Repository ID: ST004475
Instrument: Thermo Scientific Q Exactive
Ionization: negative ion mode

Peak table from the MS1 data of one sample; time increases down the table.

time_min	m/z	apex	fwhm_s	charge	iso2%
3.55	142.925	5.9e4	33	-	-
3.56	161.936	6.6e4	35	-	-
3.56	273.053	4.9e4	34	-	-
3.56	200.174	4.0e4	61	-	-
3.56	269.248	3.7e4	75	-	-
3.57	277.084	3.5e4	32	-	-
3.57	99.020	3.2e4	75	-	-
3.58	142.998	5.1e4	7	-	-
3.59	83.050	3.7e4	7	-	-
3.63	79.957	3.7e5	10	-	-
3.63	243.010	7.3e4	182	-	-
3.64	165.034	3.2e5	33	-	-
3.64	206.942	5.4e4	155	-	-
3.64	253.066	3.6e4	49	-	-
3.66	146.966	2.7e5	39	-	-
3.66	142.998	4.9e4	5	-	-
3.67	181.009	3.4e4	39	-	-
3.68	208.985	2.4e5	42	-	-
3.68	155.108	4.4e4	96	-	-
3.71	143.991	3.4e4	32	-	-
3.73	164.000	4.4e4	71	-	-
3.73	360.071	3.2e4	6	-	-
3.75	124.051	3.4e5	4	-	-
3.75	123.963	2.4e5	5	-	-
3.76	141.070	1.7e5	5	-	-
3.77	310.996	5.2e4	38	-	-
3.78	105.019	6.8e4	12	-	-
3.79	130.135	1.9e5	6	-	-
3.79	141.071	1.8e5	5	-	-
3.80	250.145	3.5e4	78	-	-
3.81	273.000	8.4e4	29	-	-
3.81	337.044	6.7e4	8	-	-
3.81	543.015	5.6e4	16	-	-
3.81	125.014	4.3e4	16	-	-
3.81	187.003	4.1e4	17	-	-
3.81	646.047	4.0e4	11	-	-
3.82	188.056	3.3e5	47	-	-
3.82	123.962	2.6e5	3	-	-
3.82	521.033	9.8e4	10	-	-
3.82	499.051	8.3e4	8	-	-
3.82	251.018	6.9e4	11	-	-
3.82	341.979	4.6e4	11	-	-
3.83	418.000	1.0e5	22	-	-
3.83	142.998	4.7e4	24	-	-
3.83	80.965	3.9e4	17	-	-
3.84	150.023	2.6e5	9	-	-
3.84	130.039	1.3e5	12	-	-
3.84	130.134	1.2e5	6	-	-
3.85	103.004	2.8e5	58	-	-
3.85	125.004	1.9e5	13	-	-
3.85	419.957	5.6e4	12	-	-
3.85	376.085	4.5e4	20	-	-
3.85	120.018	4.1e4	8	-	-
3.85	83.050	3.9e4	8	-	-
3.85	95.952	3.8e4	34	-	-
3.86	137.987	5.6e4	15	-	-
3.86	401.946	3.8e4	9	-	-
3.87	106.981	1.7e5	14	-	-
3.87	81.953	1.1e5	12	-	-
3.87	208.025	4.9e4	39	-	-
3.87	111.947	4.7e4	16	-	-
3.88	124.991	1.9e5	16	-	-
3.88	119.050	7.4e4	19	-	-
3.88	120.980	6.8e4	14	-	-
3.88	123.992	4.9e4	12	-	-
3.88	396.018	3.6e4	11	-	-
3.89	123.964	3.7e5	2	-	-
3.89	183.005	2.8e5	44	-	-
3.89	187.072	6.3e4	12	-	-
3.89	123.994	5.3e4	6	-	-
3.90	164.035	2.6e5	45	-	-
3.90	141.070	2.0e5	10	-	-
3.90	120.018	4.1e4	11	-	-
3.93	167.010	3.2e5	36	-	-
3.93	83.001	5.5e4	7	-	-
3.93	564.997	4.2e4	18	-	-
3.94	140.964	2.0e5	7	-	-
3.94	176.093	1.4e5	29	-	-
3.94	211.000	1.2e5	38	-	-
3.94	272.007	4.4e4	23	-	-
3.94	179.989	3.2e4	34	-	-
3.98	120.035	6.0e4	169	-	-
3.99	163.040	7.5e4	36	-	-
3.99	116.032	4.3e4	5	-	-
4.00	123.964	2.1e5	5	-	-
4.01	182.921	3.7e4	27	-	-
4.02	141.071	2.2e5	7	-	-
4.05	83.001	5.9e4	39	-	-
4.05	120.987	3.7e4	39	-	-
4.06	140.963	2.2e5	5	-	-
4.06	327.063	4.8e4	26	-	-
4.07	182.921	6.3e4	21	-	-
4.07	168.013	4.9e4	34	-	-
4.09	124.052	2.2e5	4	-	-
4.09	141.071	1.9e5	4	-	-
4.09	116.112	6.8e4	4	-	-
4.09	130.135	5.4e4	4	-	-
4.09	83.049	4.4e4	4	-	-
4.11	123.963	2.3e5	4	-	-
4.11	140.963	2.2e5	5	-	-
